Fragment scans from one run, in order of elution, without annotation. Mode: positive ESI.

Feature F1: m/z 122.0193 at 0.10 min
peak_mz	Abundance %
60.987	3
61.984	1
62.930	1
72.962	1
75.111	1
78.997	5
80.945	1
80.993	1
84.960	12
95.049	1
97.008	25
99.003	4
100.024	1
102.971	1
104.009	3
116.966	3
120.023	1
122.019	100

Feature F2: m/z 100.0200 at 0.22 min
peak_mz	Abundance %
58.998	92
59.941	2
59.999	5
77.009	63
78.009	3
82.014	100
83.014	4
84.081	4
95.019	12

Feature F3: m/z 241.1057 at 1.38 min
peak_mz	Abundance %
55.055	7
56.036	5
82.065	4
83.061	4
84.081	9
85.065	4
101.059	7
140.071	10
165.139	6
192.158	4
208.934	5
223.108	6
227.000	6
241.104	100

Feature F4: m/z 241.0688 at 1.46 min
peak_mz	Abundance %
82.065	64
84.081	66
93.892	46
100.117	47
140.071	100
156.150	53
181.048	58
222.112	48
223.144	58

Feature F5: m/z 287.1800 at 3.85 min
peak_mz	Abundance %
81.070	2
130.065	2
144.081	2
168.081	5
175.075	6
200.143	8
212.143	2
214.158	9
226.160	6
228.138	15
243.186	5
269.191	2
270.149	100
271.152	9

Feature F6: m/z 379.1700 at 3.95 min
peak_mz	Abundance %
55.055	3
67.055	3
72.081	3
74.061	4
81.070	3
83.086	4
84.081	7
95.086	5
107.085	5
121.064	3
123.080	3
235.105	3
238.241	3
278.213	10
361.164	4
379.171	100

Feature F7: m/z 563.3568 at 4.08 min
peak_mz	Abundance %
70.065	9
84.081	17
93.070	7
192.947	9
327.134	8
341.083	9
552.011	8
563.360	100

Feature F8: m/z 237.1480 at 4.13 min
peak_mz	Abundance %
67.055	18
79.054	7
81.070	29
93.070	13
95.049	6
95.086	68
109.065	6
109.101	29
121.065	7
121.102	6
123.081	5
131.085	6
159.117	7
173.133	6
177.128	23
191.143	5
219.139	6
237.146	100

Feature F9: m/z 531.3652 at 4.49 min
peak_mz	Abundance %
84.081	11
86.097	7
107.086	11
117.070	6
139.112	7
257.793	9
475.940	8
513.318	8
531.364	100

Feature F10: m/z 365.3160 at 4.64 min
peak_mz	Abundance %
67.054	9
70.065	24
72.081	100
81.070	12
93.070	21
95.086	25
105.070	10
107.085	13
109.101	9
119.085	10
121.101	21
133.101	19
135.117	10
145.101	9
303.193	24
347.183	8
348.290	89
365.319	95

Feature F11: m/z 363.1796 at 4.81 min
peak_mz	Abundance %
79.055	9
81.070	13
91.054	9
93.070	10
105.070	10
133.102	12
173.096	11
187.148	10
193.122	10
247.169	10
257.154	49
271.170	39
285.147	13
299.164	58
317.175	32
327.160	13
339.185	11
363.178	100

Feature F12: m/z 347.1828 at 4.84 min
peak_mz	Abundance %
67.055	4
69.070	3
72.081	5
81.070	4
84.081	5
85.065	4
95.086	4
107.086	4
128.013	4
135.081	5
270.026	4
347.183	100

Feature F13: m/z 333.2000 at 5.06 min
peak_mz	Abundance %
81.070	15
93.070	10
95.086	7
102.097	8
107.086	11
109.101	9
119.086	8
123.080	7
131.086	8
135.117	10
145.100	7
187.997	7
189.092	8
209.134	11
297.184	10
315.197	8
315.232	11
333.204	100

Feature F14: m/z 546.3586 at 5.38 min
peak_mz	Abundance %
50.925	5
56.079	5
81.070	7
155.076	5
546.360	100

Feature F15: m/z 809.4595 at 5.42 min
peak_mz	Abundance %
62.982	20
126.944	4
323.195	16
355.222	23
356.227	2
419.184	100
420.187	7

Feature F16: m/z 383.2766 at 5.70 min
peak_mz	Abundance %
68.951	3
81.070	7
83.085	3
95.085	7
102.091	6
105.071	3
109.101	3
119.085	3
133.102	4
161.133	4
185.133	4
383.278	100

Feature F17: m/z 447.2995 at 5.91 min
peak_mz	Abundance %
81.070	3
93.070	3
95.086	4
121.101	3
137.046	100
139.111	3
269.191	4
415.271	24
447.297	12

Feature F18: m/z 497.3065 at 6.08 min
peak_mz	Abundance %
58.056	4
71.030	5
257.002	6
497.301	100

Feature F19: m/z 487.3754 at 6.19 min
peak_mz	Abundance %
81.070	7
126.064	5
205.018	4
416.410	5
487.379	100

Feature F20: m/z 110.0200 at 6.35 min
peak_mz	Abundance %
67.055	13
72.937	3
77.999	16
81.070	4
87.004	100
88.004	4
90.948	3
96.009	8

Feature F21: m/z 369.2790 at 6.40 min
peak_mz	Abundance %
69.070	6
81.070	10
93.070	10
95.086	8
100.960	6
105.070	11
115.076	6
119.086	9
121.101	8
133.101	7
159.117	11
161.132	8
163.109	6
175.148	8
199.148	9
227.179	8
295.241	7
369.276	100

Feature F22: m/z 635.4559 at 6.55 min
peak_mz	Abundance %
243.091	18
261.101	6
319.194	30
337.205	100
338.208	7
355.216	50
356.220	5

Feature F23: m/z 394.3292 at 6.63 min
peak_mz	Abundance %
67.055	2
71.086	2
81.070	3
86.096	3
95.086	3
132.102	2
190.780	3
241.272	2
333.151	10
335.127	3
335.167	85
335.204	4
336.169	15
353.177	53
354.180	8
371.188	3
376.193	3
394.329	100

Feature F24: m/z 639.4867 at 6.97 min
peak_mz	Abundance %
321.210	45
322.213	3
339.221	100
340.224	9
357.231	63
358.235	5
375.242	5
380.247	2
639.487	11

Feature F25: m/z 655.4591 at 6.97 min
peak_mz	Abundance %
335.166	19
336.179	4
337.182	100
338.186	9
353.175	3
355.193	49
378.209	3

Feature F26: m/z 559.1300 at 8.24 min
peak_mz	Abundance %
51.626	3
66.135	4
126.456	5
147.706	4
249.330	5
256.315	4
559.131	100

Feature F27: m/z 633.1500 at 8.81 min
peak_mz	Abundance %
73.047	7
91.057	21
162.206	6
521.814	6
633.150	100

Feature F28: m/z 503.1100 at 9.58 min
peak_mz	Abundance %
73.047	17
75.023	2
77.912	2
91.057	23
149.045	16
167.055	43
239.096	5
252.800	3
281.051	10
283.033	3
299.061	100
300.062	15
308.862	3
344.977	14
359.031	4
415.037	10
416.272	3
493.374	3

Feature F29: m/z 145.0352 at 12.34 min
peak_mz	Abundance %
62.929	5
78.997	2
84.960	22
97.008	7
102.970	3
103.956	2
104.009	2
121.966	25
122.019	100
126.955	2

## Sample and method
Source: Mus musculus
MS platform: Q Exactive
Study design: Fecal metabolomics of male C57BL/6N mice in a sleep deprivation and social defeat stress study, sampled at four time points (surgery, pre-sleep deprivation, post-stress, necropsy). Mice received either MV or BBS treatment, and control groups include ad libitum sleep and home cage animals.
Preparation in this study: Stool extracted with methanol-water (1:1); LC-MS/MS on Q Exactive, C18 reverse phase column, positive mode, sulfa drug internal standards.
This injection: material: stool; treatment: MV; sleep: sleep deprivation; method: C18 reverse phase, positive mode, Q Exactive; strain: C57BL/6N; latitude and longitude as deposited: 42.06 N, 87.67 W; extract: methanol-water (1:1); time: necropsy
Dataset: ONR Primary - Stool
